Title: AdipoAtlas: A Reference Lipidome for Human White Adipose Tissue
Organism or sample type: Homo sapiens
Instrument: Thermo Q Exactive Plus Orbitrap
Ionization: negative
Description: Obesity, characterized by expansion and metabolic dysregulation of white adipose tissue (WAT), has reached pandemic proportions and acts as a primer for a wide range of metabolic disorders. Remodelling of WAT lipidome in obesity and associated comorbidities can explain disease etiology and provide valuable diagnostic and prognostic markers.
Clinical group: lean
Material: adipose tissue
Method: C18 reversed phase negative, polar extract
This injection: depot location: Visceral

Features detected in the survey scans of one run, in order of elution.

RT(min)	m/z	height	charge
0.98	182.810	7.9e4	-
0.98	672.859	7.9e4	-
0.98	152.978	7.8e4	-
0.98	640.821	7.7e4	-
0.98	103.976	7.5e4	-
0.98	978.761	7.2e4	-
0.98	156.060	7.0e4	-
0.98	762.774	7.0e4	-
0.98	229.941	6.8e4	-
0.98	952.799	6.7e4	-
0.98	383.178	5.8e4	-
0.98	812.809	5.7e4	-
0.98	213.964	5.6e4	-
0.98	192.990	5.4e4	-
0.98	263.998	5.4e4	-
0.98	380.956	5.3e4	-
0.98	1190.754	5.2e4	-
0.98	427.205	4.9e4	-
0.98	150.042	4.7e4	-
0.98	201.822	4.6e4	-
0.98	232.856	4.5e4	-
0.98	222.872	4.3e4	-
0.98	487.305	4.2e4	-
0.98	181.992	4.1e4	-
0.98	516.826	4.0e4	-
0.98	1114.737	3.7e4	-
0.98	135.031	8.2e5	-
0.98	109.006	8.1e5	-
0.98	792.860	3.7e5	1
0.98	126.905	3.4e5	-
0.98	132.049	3.2e5	-
0.98	207.087	2.4e5	-
0.98	196.011	2.1e5	-
0.98	468.896	1.9e5	-
0.98	146.906	1.5e5	-
0.98	986.793	1.4e5	1
0.98	128.035	1.2e5	-
0.98	604.872	1.2e5	-
0.98	157.871	1.0e5	-
0.98	271.006	1.0e5	-
0.98	126.997	1.0e5	-
0.98	174.898	9.4e4	-
0.98	111.020	8.8e4	-
0.98	159.869	7.7e4	-
0.98	138.875	7.5e4	-
0.98	166.964	7.5e4	-
0.98	131.950	7.2e4	-
0.98	976.764	7.1e4	-
0.98	777.816	6.9e4	-
0.98	685.864	6.2e4	-
0.98	128.959	5.9e4	-
0.98	947.785	5.5e4	1
0.98	680.850	5.5e4	-
0.98	244.981	5.4e4	-
0.98	374.222	4.8e4	-
0.98	320.888	4.3e4	-
0.98	134.047	4.1e4	-
0.98	861.850	3.8e4	-
0.99	173.082	5.5e5	-
0.99	118.963	2.0e5	-
0.99	163.061	1.6e5	-
0.99	383.192	1.1e5	-
0.99	787.845	1.1e5	-
0.99	294.983	6.7e4	-
0.99	448.943	5.3e4	-
0.99	218.859	5.3e4	-
0.99	991.807	5.1e4	-
0.99	845.804	4.6e4	-
0.99	1056.778	3.6e4	-
0.99	144.854	3.4e4	-
0.99	471.230	3.3e4	-
1.00	251.114	2.1e5	-
1.00	295.140	1.9e5	-
1.00	137.035	1.8e5	-
1.00	222.989	1.4e5	-
1.00	319.101	9.4e4	-
1.00	496.949	9.3e4	-
1.00	197.043	8.7e4	-
1.00	889.826	7.7e4	1
1.00	744.822	7.3e4	-
1.00	594.843	6.7e4	-
1.00	142.996	6.6e4	-
1.00	187.022	6.5e4	-
1.00	957.813	5.4e4	-
1.00	154.996	4.7e4	-
1.00	856.832	4.5e4	-
1.00	196.023	3.7e4	-
1.00	754.353	3.7e4	-
1.00	187.061	3.6e4	-
1.01	216.861	1.3e5	-
1.01	758.866	1.1e5	-
1.01	264.934	8.6e4	-
1.01	275.075	8.2e4	-
1.01	183.027	6.6e4	-
1.01	168.989	6.1e4	-
1.01	193.090	4.6e4	-
1.01	212.882	4.6e4	-
1.01	1258.740	3.3e4	-
1.01	1093.786	3.3e4	-
1.02	157.012	7.0e5	-
